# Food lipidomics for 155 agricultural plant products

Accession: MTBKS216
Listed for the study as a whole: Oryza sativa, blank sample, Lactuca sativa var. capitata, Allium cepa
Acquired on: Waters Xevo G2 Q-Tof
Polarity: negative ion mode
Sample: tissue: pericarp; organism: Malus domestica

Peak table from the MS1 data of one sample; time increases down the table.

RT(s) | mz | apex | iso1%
539 | 133.014 | 6.2e2 | -
542 | 100.934 | 1.2e3 | -
542 | 180.841 | 8.1e2 | -
543 | 299.203 | 6.7e2 | -
547 | 158.976 | 8.5e2 | -
547 | 299.199 | 8.1e2 | -
550 | 133.013 | 8.1e2 | -
551 | 176.844 | 1.3e3 | -
551 | 299.204 | 7.2e2 | -
552 | 158.977 | 8.2e2 | -
553 | 197.808 | 7.3e2 | -
555 | 695.471 | 6.3e2 | -
555 | 299.203 | 6.2e2 | -
556 | 146.963 | 6.7e2 | -
562 | 109.040 | 8.1e2 | -
563 | 299.204 | 7.2e2 | -
564 | 299.199 | 8.5e2 | -
565 | 299.203 | 8.1e2 | -
566 | 158.976 | 9.8e2 | -
567 | 180.840 | 1.1e3 | -
568 | 176.846 | 1.1e3 | -
570 | 180.842 | 8.9e2 | -
570 | 158.977 | 8.5e2 | -
575 | 133.015 | 8.1e2 | -
576 | 158.976 | 8.6e2 | -
577 | 100.934 | 1.2e3 | -
578 | 178.841 | 1.6e3 | -
580 | 176.844 | 1.4e3 | -
580 | 180.844 | 1.0e3 | -
581 | 109.042 | 6.9e2 | -
585 | 133.014 | 6.2e2 | -
586 | 180.842 | 1.1e3 | -
586 | 1002.851 | 6.6e2 | -
586 | 176.845 | 9.4e2 | -
586 | 1003.851 | 9.1e2 | -
588 | 109.041 | 7.5e2 | -
591 | 146.967 | 6.1e2 | -
592 | 176.844 | 1.1e3 | -
592 | 299.200 | 6.3e2 | -
595 | 180.838 | 7.6e2 | -
596 | 197.808 | 8.2e2 | -
597 | 299.205 | 9.3e2 | -
597 | 109.039 | 6.6e2 | -
598 | 299.201 | 6.5e2 | -
599 | 176.842 | 1.2e3 | -
601 | 158.974 | 7.9e2 | -
603 | 176.842 | 1.1e3 | -
603 | 299.202 | 7.5e2 | -
604 | 158.976 | 1.2e3 | -
605 | 109.039 | 6.6e2 | -
605 | 133.011 | 6.4e2 | -
607 | 299.198 | 6.2e2 | -
608 | 176.843 | 1.2e3 | -
608 | 180.839 | 1.1e3 | -
611 | 100.935 | 8.5e2 | -
612 | 100.933 | 1.0e3 | -
612 | 299.201 | 8.6e2 | -
614 | 176.843 | 1.4e3 | -
616 | 109.039 | 7.5e2 | -
620 | 180.836 | 1.1e3 | -
620 | 299.196 | 6.3e2 | -
621 | 180.840 | 1.0e3 | -
624 | 299.203 | 7.0e2 | -
628 | 158.975 | 9.2e2 | -
631 | 299.202 | 6.9e2 | -
632 | 100.933 | 7.4e2 | -
632 | 197.809 | 6.3e2 | -
634 | 299.205 | 7.6e2 | -
637 | 299.204 | 6.6e2 | -
637 | 158.976 | 9.1e2 | -
637 | 100.933 | 9.0e2 | -
641 | 197.812 | 8.3e2 | -
642 | 176.843 | 1.5e3 | -
646 | 100.935 | 6.5e2 | -
652 | 195.812 | 6.2e2 | -
656 | 109.040 | 7.1e2 | -
657 | 299.200 | 8.1e2 | -
657 | 180.839 | 9.6e2 | -
658 | 100.933 | 9.3e2 | -
660 | 158.975 | 7.0e2 | -
662 | 176.845 | 1.0e3 | -
663 | 180.837 | 1.3e3 | -
664 | 176.843 | 1.3e3 | -
665 | 180.840 | 9.2e2 | -
665 | 299.206 | 7.7e2 | -
666 | 100.935 | 6.6e2 | -
667 | 133.012 | 6.4e2 | -
670 | 299.201 | 7.1e2 | -
670 | 178.840 | 1.7e3 | -
673 | 176.842 | 1.2e3 | -
673 | 158.975 | 8.4e2 | -
675 | 100.932 | 1.2e3 | -
676 | 176.843 | 1.4e3 | -
679 | 109.039 | 6.3e2 | -
681 | 299.202 | 8.0e2 | -
682 | 158.978 | 6.1e2 | -
683 | 158.973 | 7.6e2 | -
683 | 180.839 | 8.9e2 | -
684 | 176.842 | 1.2e3 | -
687 | 158.975 | 8.5e2 | -
